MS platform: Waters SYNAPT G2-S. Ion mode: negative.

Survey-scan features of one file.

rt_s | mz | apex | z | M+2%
228 | 229.108 | 2.5e2 | - | -
229 | 269.139 | 9.4e2 | - | -
229 | 425.146 | 7.2e2 | 1 | -
229 | 273.171 | 6.4e2 | - | -
229 | 447.156 | 5.9e2 | - | -
229 | 253.145 | 4.7e2 | - | -
229 | 403.161 | 3.5e2 | - | -
229 | 375.167 | 3.2e2 | - | -
229 | 537.071 | 2.6e2 | - | -
229 | 391.198 | 2.4e2 | - | -
230 | 439.102 | 2.6e3 | - | -
230 | 485.107 | 2.1e3 | - | -
230 | 243.124 | 1.3e3 | - | -
230 | 455.075 | 6.2e2 | - | -
230 | 240.124 | 5.9e2 | - | -
230 | 202.088 | 5.3e2 | - | -
230 | 241.107 | 4.1e2 | - | -
230 | 375.160 | 3.0e2 | - | -
230 | 303.182 | 2.7e2 | - | -
231 | 303.218 | 1.0e3 | - | -
231 | 457.206 | 6.1e2 | - | -
231 | 239.129 | 5.5e2 | - | -
231 | 450.181 | 5.0e2 | - | -
231 | 359.172 | 3.9e2 | - | -
231 | 397.151 | 2.5e2 | - | -
231 | 455.098 | 2.5e2 | - | -
233 | 387.203 | 3.9e3 | 1 | -
233 | 186.113 | 3.9e3 | - | -
233 | 245.139 | 3.8e3 | 1 | -
233 | 433.114 | 3.4e3 | 1 | -
233 | 218.048 | 1.1e3 | - | -
233 | 189.113 | 1.1e3 | - | -
233 | 447.129 | 7.9e2 | - | -
233 | 313.127 | 6.7e2 | - | -
233 | 346.132 | 5.8e2 | - | -
233 | 339.054 | 3.6e2 | - | -
233 | 309.102 | 3.5e2 | - | -
234 | 401.182 | 3.9e3 | 1 | -
234 | 256.155 | 3.2e3 | 1 | -
234 | 193.035 | 3.1e3 | - | -
234 | 287.150 | 1.5e3 | - | -
234 | 268.119 | 8.0e2 | - | -
234 | 359.134 | 5.5e2 | - | -
234 | 273.134 | 5.1e2 | - | -
234 | 309.132 | 2.9e2 | - | -
234 | 363.075 | 2.4e2 | - | -
235 | 285.182 | 3.9e3 | - | -
235 | 322.128 | 1.2e3 | - | -
235 | 197.082 | 8.7e2 | - | -
235 | 325.092 | 6.9e2 | - | -
235 | 289.165 | 5.9e2 | - | -
235 | 400.169 | 5.4e2 | - | -
235 | 323.160 | 4.4e2 | - | -
235 | 241.145 | 3.5e2 | - | -
236 | 348.149 | 1.5e3 | - | -
236 | 403.197 | 1.3e3 | 1 | -
236 | 191.075 | 1.3e3 | - | -
236 | 255.125 | 2.9e2 | - | -
237 | 591.173 | 3.6e3 | 1 | -
237 | 251.129 | 2.5e3 | - | -
237 | 282.135 | 2.3e3 | - | -
237 | 347.135 | 2.1e3 | - | -
237 | 199.098 | 1.1e3 | - | -
237 | 457.116 | 1.0e3 | - | -
237 | 174.955 | 8.4e2 | - | -
237 | 411.079 | 8.2e2 | - | -
237 | 184.098 | 8.1e2 | - | -
237 | 436.128 | 3.6e2 | - | -
237 | 493.100 | 3.0e2 | - | -
237 | 238.108 | 2.8e2 | - | -
237 | 233.118 | 2.7e2 | - | -
237 | 261.114 | 2.5e2 | - | -
238 | 505.099 | 4.4e3 | 1 | 8
238 | 503.121 | 2.7e3 | - | -
238 | 418.210 | 1.3e3 | - | -
238 | 253.051 | 8.5e2 | - | -
238 | 547.147 | 8.4e2 | - | -
238 | 247.156 | 7.7e2 | - | -
238 | 315.192 | 7.6e2 | - | -
238 | 329.066 | 5.4e2 | - | -
238 | 349.186 | 4.5e2 | - | -
238 | 491.084 | 4.5e2 | - | -
238 | 283.155 | 4.5e2 | - | -
239 | 342.239 | 1.5e3 | - | -
239 | 347.170 | 1.4e3 | 1 | -
239 | 247.155 | 9.4e2 | - | -
239 | 270.135 | 6.6e2 | - | -
239 | 361.150 | 5.6e2 | - | -
239 | 446.204 | 4.8e2 | - | -
239 | 417.215 | 4.8e2 | - | -
239 | 297.169 | 3.8e2 | - | -
239 | 284.151 | 3.8e2 | - | -
239 | 473.071 | 3.3e2 | - | -
239 | 391.195 | 2.9e2 | - | -
239 | 343.138 | 2.5e2 | - | -
240 | 380.175 | 3.3e3 | 1 | -
240 | 256.155 | 2.5e3 | - | -
240 | 593.189 | 9.6e2 | 1 | -
240 | 409.226 | 6.3e2 | - | -
240 | 270.065 | 6.2e2 | - | -
240 | 310.167 | 4.1e2 | - | -
240 | 431.102 | 4.0e2 | - | -
240 | 283.117 | 2.6e2 | - | -
241 | 167.071 | 1.9e3 | - | -
241 | 276.088 | 1.8e3 | - | -
241 | 215.129 | 1.0e3 | - | -
241 | 475.088 | 9.5e2 | - | -
241 | 461.073 | 8.6e2 | - | -
241 | 294.139 | 5.2e2 | - | -
241 | 316.122 | 5.2e2 | - | -
241 | 266.139 | 5.0e2 | - | -
241 | 258.992 | 4.9e2 | - | -
241 | 240.125 | 4.9e2 | - | -
241 | 173.082 | 4.7e2 | - | -
241 | 317.198 | 4.6e2 | - | -
241 | 273.171 | 4.5e2 | - | -
241 | 162.023 | 4.1e2 | - | -
241 | 346.984 | 3.9e2 | - | -
242 | 225.053 | 1.9e3 | - | -
242 | 413.149 | 1.7e3 | - | -
242 | 435.132 | 1.6e3 | 1 | -
242 | 419.167 | 1.5e3 | - | -
242 | 373.151 | 1.4e3 | - | -
242 | 321.011 | 1.3e3 | - | -
242 | 287.186 | 1.2e3 | - | -
242 | 271.051 | 1.1e3 | - | -
242 | 577.156 | 1.0e3 | - | -
242 | 383.137 | 7.9e2 | - | -
242 | 428.137 | 4.9e2 | - | -
242 | 475.161 | 4.9e2 | 1 | -
242 | 191.019 | 4.4e2 | - | -
242 | 441.148 | 4.2e2 | - | -
242 | 277.067 | 3.8e2 | - | -
242 | 160.040 | 2.8e2 | - | -
242 | 253.018 | 2.6e2 | - | -
242 | 331.141 | 2.5e2 | - | -
242 | 203.033 | 2.5e2 | - | -
242 | 457.131 | 2.4e2 | - | -
244 | 169.087 | 2.9e3 | - | -
244 | 218.085 | 1.8e3 | - | -
244 | 319.140 | 1.3e3 | - | -
244 | 461.109 | 1.2e3 | 1 | -
244 | 252.033 | 9.7e2 | 1 | -
244 | 123.081 | 6.4e2 | - | -
244 | 143.108 | 6.3e2 | - | -
244 | 265.003 | 6.1e2 | - | -
244 | 193.050 | 6.0e2 | - | -
244 | 255.160 | 5.4e2 | - | -
244 | 126.092 | 5.1e2 | - | -
244 | 213.113 | 4.7e2 | - | -
244 | 287.022 | 3.2e2 | - | -
244 | 264.124 | 2.8e2 | - | -
244 | 385.148 | 2.6e2 | - | -
245 | 321.155 | 3.2e3 | - | -
245 | 185.118 | 2.7e3 | 1 | -
245 | 242.139 | 2.6e3 | - | -
245 | 273.007 | 1.5e3 | - | -
245 | 271.155 | 7.8e2 | - | -
245 | 551.212 | 7.6e2 | - | -
245 | 417.213 | 7.6e2 | - | -
245 | 363.107 | 6.9e2 | - | -
245 | 259.155 | 5.3e2 | - | -
245 | 270.061 | 4.3e2 | - | -
245 | 409.112 | 3.3e2 | - | -
245 | 333.154 | 2.6e2 | - | -
245 | 471.187 | 2.5e2 | - | -
246 | 401.182 | 2.0e3 | 1 | -
246 | 347.135 | 1.8e3 | - | -
246 | 507.149 | 1.2e3 | - | -
246 | 425.182 | 7.9e2 | - | -
246 | 551.272 | 6.3e2 | - | -
246 | 415.199 | 5.3e2 | - | -
246 | 280.119 | 4.4e2 | - | -
246 | 415.161 | 3.2e2 | - | -
247 | 311.114 | 2.3e3 | - | -
247 | 429.213 | 8.8e2 | - | -
247 | 271.116 | 7.5e2 | - | -
247 | 411.079 | 6.8e2 | - | -
247 | 241.108 | 3.4e2 | - | -
247 | 558.138 | 2.6e2 | - | -
247 | 524.176 | 2.4e2 | - | -
248 | 418.208 | 1.6e3 | 1 | -
248 | 184.098 | 1.4e3 | - | -
248 | 196.098 | 8.5e2 | - | -
248 | 228.124 | 8.3e2 | - | -
248 | 399.167 | 8.1e2 | - | -
248 | 351.017 | 6.9e2 | - | -
248 | 477.105 | 4.8e2 | - | -
248 | 281.140 | 3.3e2 | - | -
248 | 317.198 | 3.0e2 | - | -
248 | 219.068 | 3.0e2 | - | -
249 | 389.145 | 2.4e3 | - | -
249 | 383.170 | 1.4e3 | - | -
249 | 186.113 | 1.3e3 | - | -
249 | 193.035 | 1.1e3 | - | -
249 | 375.166 | 9.3e2 | - | -
249 | 471.089 | 7.8e2 | 1 | -
249 | 429.208 | 5.0e2 | - | -
249 | 433.244 | 4.3e2 | - | -
249 | 252.086 | 3.3e2 | - | -
